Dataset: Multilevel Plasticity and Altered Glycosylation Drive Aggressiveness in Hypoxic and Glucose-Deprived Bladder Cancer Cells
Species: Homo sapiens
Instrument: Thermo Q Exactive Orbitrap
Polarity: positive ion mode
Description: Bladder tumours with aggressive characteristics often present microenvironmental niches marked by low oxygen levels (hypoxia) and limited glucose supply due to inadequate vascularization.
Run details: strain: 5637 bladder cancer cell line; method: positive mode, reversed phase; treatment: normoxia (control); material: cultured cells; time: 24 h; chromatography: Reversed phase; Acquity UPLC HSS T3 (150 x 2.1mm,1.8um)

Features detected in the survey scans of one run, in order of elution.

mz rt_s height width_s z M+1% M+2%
745.5917 608 5.2e4 35 - - -
311.1638 610 2.3e5 5 - - -
214.1261 610 5.7e4 218 - - -
168.1383 610 4.6e4 42 - - -
90.0749 610 4.5e4 34 - - -
774.5974 611 1.1e5 75 - - -
149.1173 611 6.8e4 115 - - -
149.0718 611 4.8e4 11 - - -
136.0127 612 1.5e5 30 - - -
321.2058 612 1.2e5 7 - - -
352.3208 612 5.4e4 10 - - -
121.9664 612 4.7e4 20 - - -
124.0759 612 4.5e4 30 - - -
572.5180 614 4.3e4 12 - - -
766.5710 615 1.7e5 206 - - -
198.1852 615 4.3e4 39 - - -
531.2739 617 2.9e5 4 - - -
548.3006 617 2.7e5 4 - - -
720.5860 617 8.7e4 374 - - -
102.1558 617 4.0e4 15 - - -
536.5185 618 1.4e5 176 - - -
305.2473 618 7.6e4 16 - - -
548.5185 619 1.2e5 168 - - -
564.5494 619 1.1e5 161 - - -
553.5544 619 4.1e4 14 - - -
524.5187 621 1.2e5 172 - - -
546.5029 621 8.9e4 175 - - -
560.5181 621 8.1e4 148 - - -
189.1102 622 5.4e4 26 - - -
528.4561 622 3.8e4 15 - - -
333.2996 623 1.2e5 11 - - -
190.1590 623 1.0e5 462 - - -
174.1894 623 4.8e4 58 - - -
200.2009 623 4.3e4 7 - - -
136.0308 625 1.6e5 23 - - -
389.2683 625 1.6e5 5 - - -
215.1252 625 1.5e5 107 - - -
311.2578 625 1.2e5 22 - - -
354.3365 625 6.2e4 5 - - -
588.5494 625 5.4e4 23 - - -
107.0707 625 5.2e4 11 - - -
566.5657 626 5.6e4 96 - - -
510.5035 627 1.6e5 184 - - -
522.5032 627 1.6e5 179 - - -
498.5034 627 1.5e5 176 - - -
530.4721 627 7.8e4 158 - - -
297.2787 627 6.7e4 28 - - -
578.5652 627 6.3e4 103 - - -
229.1407 627 6.3e4 33 - - -
519.4757 627 4.4e4 26 - - -
479.4442 627 4.2e4 11 - - -
585.5458 629 4.9e4 8 - - -
259.1903 631 2.1e5 9 - - -
337.2350 631 1.2e5 12 - - -
241.1794 631 7.5e4 5 - - -
512.5192 631 7.5e4 141 - - -
134.0603 631 5.0e4 12 - - -
484.4878 633 1.6e5 205 - - -
86.0971 633 7.9e4 73 - - -
583.5302 633 4.6e4 18 - - -
403.3051 634 2.5e5 5 - - -
425.2869 634 2.3e5 7 - - -
620.3663 634 1.1e5 7 - - -
150.0431 634 6.0e4 24 - - -
508.4878 635 1.8e5 197 - - -
336.3258 637 3.1e5 7 - - -
494.4719 637 2.0e5 243 - - -
470.4720 637 1.8e5 165 - - -
534.5031 637 1.4e5 163 - - -
212.2009 637 8.5e4 5 - - -
529.4992 637 7.0e4 46 - - -
546.5323 637 5.4e4 12 - - -
491.4443 637 5.3e4 12 - - -
156.0809 637 4.6e4 19 - - -
284.2946 638 2.8e5 5 - - -
496.4876 638 2.0e5 176 - - -
576.3406 638 1.0e5 5 - - -
440.4250 638 6.3e4 27 - - -
271.1878 639 2.5e5 57 - - -
199.1805 639 1.7e5 408 - - -
245.1358 639 1.4e5 57 - - -
680.4787 639 1.4e5 45 - - -
534.4579 639 7.5e4 20 - - -
174.0889 639 7.1e4 89 - - -
174.0665 639 5.7e4 110 - - -
136.0376 641 3.5e5 4 - - -
136.0045 641 2.2e5 17 - - -
213.0232 641 7.2e4 94 - - -
436.3934 641 7.0e4 71 - - -
471.4753 641 6.2e4 91 - - -
472.4878 642 1.1e5 177 - - -
458.4719 642 1.0e5 174 - - -
85.0767 642 8.0e4 327 - - -
106.0656 643 3.5e5 822 - - -
481.4598 643 7.3e4 137 - - -
681.4820 643 5.5e4 17 - - -
763.5927 643 5.1e4 11 - - -
136.1118 645 2.3e5 400 - - -
123.0808 645 6.5e4 119 - - -
514.4410 645 6.4e4 30 - - -
170.1539 646 1.5e5 11 - - -
214.1801 646 1.1e5 7 - - -
168.1244 646 1.0e5 410 - - -
174.1356 646 9.1e4 54 - - -
497.4902 646 9.0e4 135 - - -
131.0858 646 8.3e4 5 - - -
168.1383 646 6.2e4 31 - - -
505.4597 646 6.0e4 40 - - -
506.4720 648 1.8e5 209 - - -
520.4877 648 1.6e5 191 - - -
483.4751 648 1.0e5 186 - - -
485.4909 648 6.6e4 156 - - -
552.5714 648 5.5e4 20 - - -
178.1590 648 5.1e4 114 - - -
519.4758 648 5.0e4 9 - - -
136.0381 649 3.2e5 12 - - -
136.0035 649 2.1e5 17 - - -
136.0143 649 2.1e5 7 - - -
466.4408 649 1.3e5 119 - - -
460.3936 649 1.1e5 232 - - -
280.2633 649 7.6e4 19 - - -
150.0312 649 5.4e4 44 - - -
834.2389 649 5.1e4 12 - - -
313.2734 650 1.5e5 12 - - -
450.4093 650 1.4e5 82 - - -
111.0206 650 1.3e5 16 - - -
438.4092 650 9.5e4 171 - - -
174.1895 650 6.2e4 27 - - -
189.1102 650 5.1e4 8 - - -
482.4719 651 2.3e5 275 - - -
532.4875 651 1.0e5 181 - - -
507.4755 651 7.9e4 190 - - -
625.5357 651 7.8e4 301 - - -
479.4443 651 6.2e4 37 - - -
164.1070 651 6.1e4 123 - - -
793.5899 651 5.3e4 12 - - -
663.4524 653 3.3e5 39 1 47 -
496.4206 653 1.6e5 5 - - -
495.4753 653 9.0e4 198 - - -
159.1573 653 8.2e4 285 - - -
635.5195 653 7.8e4 297 - - -
633.5039 653 7.7e4 178 - - -
486.4097 653 7.5e4 318 - - -
121.9663 653 7.1e4 48 - - -
214.0157 653 7.1e4 45 - - -
150.0864 653 6.4e4 16 - - -
130.1989 653 5.8e4 16 - - -
98.0718 654 3.4e5 345 - - -
567.4582 654 1.6e5 252 - - -
452.3946 654 1.5e5 7 - - -
682.5591 654 1.2e5 11 - - -
722.5521 654 1.0e5 11 - - -
448.3934 654 9.6e4 226 - - -
270.3154 654 9.5e4 58 - - -
175.1481 655 3.2e5 7 - - -
181.1587 655 2.5e5 7 - - -
170.0964 655 2.4e5 323 - - -
163.1481 655 2.4e5 8 - - -
408.3082 655 2.1e5 7 - - -
480.4563 655 1.9e5 220 - - -
227.1641 655 1.8e5 5 - - -
408.3683 655 1.7e5 5 - - -
492.4563 655 1.7e5 207 - - -
184.0051 655 1.1e5 301 - - -
149.1326 655 8.5e4 23 - - -
472.3937 655 8.5e4 163 - - -
613.5360 655 8.1e4 303 - - -
509.4912 655 8.0e4 164 - - -
184.0731 655 7.1e4 17 - - -
532.4633 655 6.8e4 57 - - -
105.0703 655 6.7e4 32 - - -
510.4787 655 6.4e4 16 - - -
179.0718 657 2.1e5 311 - - -
123.0919 657 1.8e5 342 - - -
188.1433 657 9.3e4 248 - - -
194.0800 657 8.5e4 323 - - -
129.1105 657 7.3e4 92 - - -
81.0177 657 6.5e4 31 - - -
171.0992 657 6.0e4 5 - - -
544.4874 657 6.0e4 78 - - -
349.2371 658 3.1e5 13 1 23 -
462.4092 658 1.4e5 309 - - -
130.1228 658 1.4e5 75 - - -
518.4719 658 1.2e5 195 - - -
147.9838 658 7.9e4 157 - - -
75.1005 658 5.4e4 17 - - -
86.0607 658 5.2e4 11 - - -
431.3519 658 5.1e4 15 - - -
109.0764 659 1.8e5 317 - - -
468.4564 659 1.6e5 141 1 39 -
138.0280 659 1.5e5 318 - - -
116.0531 659 1.0e5 257 - - -
556.4625 659 9.3e4 151 - - -
186.2217 659 8.4e4 350 - - -
593.5313 659 8.1e4 70 - - -
137.1325 659 6.6e4 53 - - -
720.5512 659 6.0e4 11 - - -
172.1155 661 2.1e5 9 - - -
531.5131 661 1.3e5 224 - - -
174.1681 661 9.6e4 323 - - -
507.5124 661 8.3e4 104 - - -
447.3468 661 7.5e4 145 - - -
303.2891 661 6.9e4 8 - - -
149.9883 661 6.9e4 307 - - -
199.1694 661 5.8e4 35 - - -
582.5273 662 3.1e5 304 - - -
594.5271 662 2.8e5 303 - - -
580.5120 662 2.0e5 289 - - -
547.5447 662 1.7e5 296 - - -
592.5119 662 1.6e5 288 - - -
557.5294 662 1.6e5 63 - - -
526.5099 662 1.5e5 258 - - -
456.4562 662 1.2e5 127 - - -
569.5308 662 1.1e5 63 - - -
554.4616 662 1.1e5 9 - - -
567.5137 662 1.1e5 295 - - -
534.5324 662 8.8e4 297 - - -
571.5451 662 8.6e4 292 - - -
603.5155 662 8.0e4 49 - - -
495.4566 662 7.5e4 15 - - -
562.5567 662 6.8e4 67 - - -
371.3154 662 6.2e4 21 - - -
91.0548 662 5.4e4 13 - - -
128.1435 662 5.1e4 25 - - -
130.1195 662 4.9e4 21 - - -
565.4432 662 4.8e4 20 - - -
596.4930 663 2.3e5 309 - - -
521.5290 663 1.9e5 299 - - -
509.4741 663 1.7e5 183 - - -
519.5132 663 1.4e5 183 1 41 -
568.5122 663 1.4e5 305 - - -
604.5119 663 1.1e5 296 - - -
608.4929 663 1.0e5 96 - - -
454.4406 663 7.5e4 86 - - -
589.4991 663 6.8e4 107 - - -
486.5037 663 6.5e4 178 - - -
149.0599 663 6.4e4 271 - - -
578.4988 663 6.3e4 63 - - -
134.0636 665 3.3e5 354 - - -
511.4904 665 2.7e5 304 1 36 -
593.4740 665 2.3e5 305 1 44 -
531.4587 665 1.7e5 210 - - -
535.5447 665 1.5e5 300 - - -
623.5201 665 1.2e5 262 - - -
544.4624 665 9.6e4 187 - - -
493.4597 665 7.8e4 104 - - -
581.4742 666 3.5e5 308 1 47 -
584.4935 666 3.2e5 304 - - -
546.4784 666 3.2e5 304 - - -
524.4939 666 2.4e5 304 - - -
545.5290 666 1.7e5 301 - - -
190.1261 666 1.6e5 354 - - -
612.1614 666 1.6e5 12 1 56 -
621.5047 666 1.2e5 147 - - -
444.4562 666 1.0e5 157 - - -
581.5312 666 8.2e4 41 - - -
516.4562 666 7.7e4 339 - - -
178.1589 666 6.9e4 37 - - -
111.0669 666 6.7e4 67 - - -
570.4779 667 2.5e5 304 - - -
474.4095 667 1.2e5 304 - - -
488.4250 667 9.9e4 218 - - -
134.0967 667 8.9e4 399 - - -
591.4579 667 8.3e4 242 - - -
538.5542 667 8.2e4 311 - - -
216.1746 667 8.2e4 350 - - -
150.0862 667 6.3e4 265 - - -
605.5321 667 6.2e4 31 - - -
174.1199 667 5.9e4 354 - - -
526.5345 667 5.6e4 9 - - -
144.0808 669 2.4e5 509 - - -
109.0110 669 1.7e5 304 - - -
153.1274 669 6.0e4 32 - - -
504.4562 670 1.3e5 179 - - -
529.4425 670 4.8e4 9 - - -
159.0997 671 1.9e5 529 - - -
619.4889 671 1.1e5 305 - - -
85.0848 671 8.8e4 48 - - -
172.1525 671 7.7e4 426 - - -
514.4414 671 5.7e4 36 - - -
566.4996 671 4.9e4 17 - - -
543.4587 673 2.6e5 268 - - -
555.4584 673 2.3e5 237 - - -
478.4408 673 1.2e5 241 - - -
616.5117 673 1.0e5 288 - - -
634.5567 673 7.1e4 24 - - -
541.4985 673 7.1e4 102 - - -
560.5178 673 5.6e4 17 - - -
564.5254 674 2.6e5 303 - - -
609.5051 674 2.3e5 304 - - -
611.5207 674 1.7e5 297 1 47 -
476.4252 674 1.5e5 153 - - -
579.5144 674 1.2e5 56 - - -
519.4585 674 1.2e5 229 - - -
605.4739 674 1.0e5 305 - - -
183.0127 674 1.0e5 308 - - -
556.5131 674 9.4e4 308 - - -
500.4252 674 7.0e4 126 - - -
622.5565 674 6.6e4 11 - - -
440.4251 674 6.0e4 40 - - -
111.0206 674 5.9e4 23 - - -
177.1022 674 5.9e4 16 - - -
590.4982 674 5.8e4 11 - - -
177.0545 674 4.7e4 15 - - -
607.4896 675 1.9e5 304 - - -
502.4409 675 9.8e4 115 - - -
758.2194 675 8.9e4 299 - - -
577.4985 675 8.6e4 60 - - -
553.4989 675 8.4e4 249 - - -
148.1121 675 7.3e4 397 - - -
499.5065 675 5.6e4 11 - - -
544.5154 675 4.7e4 11 - - -
151.0368 677 6.0e4 67 - - -
111.1172 677 5.8e4 23 - - -
526.4300 678 6.1e4 11 - - -
572.5424 679 1.5e5 304 - - -
136.0342 679 1.1e5 49 - - -
156.1384 679 9.8e4 312 - - -
544.4881 679 6.7e4 13 - - -
153.1275 679 5.7e4 33 - - -
720.5522 679 5.0e4 12 - - -
136.0379 681 2.7e5 17 - - -
522.4788 681 1.5e5 182 - - -
579.4584 681 1.2e5 300 - - -
452.4250 681 1.1e5 196 - - -
507.4580 681 8.1e4 142 - - -
637.5356 681 6.6e4 32 - - -
536.5460 681 5.7e4 13 - - -
220.1822 681 5.1e4 15 - - -
464.4251 682 1.3e5 284 - - -
686.1787 682 9.9e4 13 - - -
754.5340 682 6.9e4 24 - - -
568.4623 682 6.8e4 59 - - -
763.5925 682 5.9e4 52 - - -
514.4825 682 5.3e4 13 - - -
512.5184 682 5.1e4 16 - - -
136.0048 683 3.0e5 29 - - -
610.5076 683 1.1e5 304 - - -
143.1259 683 1.1e5 328 - - -
591.5147 683 8.8e4 301 - - -
147.0917 685 9.9e4 299 - - -
90.0919 685 6.6e4 253 - - -
561.5592 685 6.3e4 13 - - -
103.0951 685 6.2e4 304 - - -
497.4729 685 6.0e4 24 - - -
744.5517 685 5.6e4 23 - - -
533.5288 686 2.2e5 296 - - -
490.4408 686 1.2e5 174 - - -
86.0971 686 6.5e4 12 - - -
155.1066 686 6.3e4 52 - - -
161.1324 686 5.4e4 43 - - -
615.5151 686 5.2e4 36 - - -
612.5032 688 1.0e5 7 - - -
130.0434 688 7.8e4 337 - - -
110.0604 688 7.3e4 219 - - -
206.0997 688 7.2e4 110 - - -
560.5179 688 5.1e4 12 - - -
590.4979 689 6.0e4 8 - - -
115.0757 689 5.3e4 24 - - -
619.5275 689 4.6e4 12 - - -
429.3725 690 1.7e5 12 - - -
124.0760 690 5.8e4 245 - - -
86.0607 690 5.5e4 9 - - -
166.0487 690 4.7e4 16 - - -
130.1228 692 1.5e5 66 - - -
447.3470 692 1.0e5 21 - - -
512.4765 692 5.2e4 7 - - -
116.0709 693 8.1e4 280 - - -
250.9876 693 6.5e4 25 - - -
529.4433 693 5.2e4 13 - - -
684.2012 693 5.1e4 5 - - -
190.1224 693 4.2e4 9 - - -
249.1848 694 1.4e5 8 - - -
356.2793 694 1.0e5 5 - - -
154.1227 694 7.1e4 399 - - -
534.4579 696 5.7e4 13 - - -
469.4599 696 4.6e4 8 - - -
444.4046 697 2.2e5 13 1 33 -
568.4798 697 7.9e4 8 - - -
306.2425 698 9.1e4 267 - - -
137.1070 698 6.6e4 71 - - -
136.0040 700 2.5e5 7 - - -
150.0432 700 5.6e4 12 - - -
150.0311 700 4.9e4 62 - - -
196.1262 701 5.8e4 12 - - -
909.2350 701 5.3e4 25 - - -
910.2336 701 5.0e4 32 - - -
484.3944 701 4.8e4 9 - - -
199.1300 701 4.7e4 7 - - -
242.2840 701 4.4e4 11 - - -
336.3258 702 1.3e5 7 - - -
520.5174 702 4.8e4 16 - - -
207.1591 704 4.6e4 9 - - -
149.1173 705 6.8e4 66 - - -
199.1694 705 5.5e4 7 - - -
168.1383 705 4.7e4 9 - - -
136.0047 706 3.2e5 8 - - -
81.0177 708 6.2e4 42 - - -
686.1792 709 1.5e5 23 1 63 52
493.4599 709 6.1e4 41 - - -
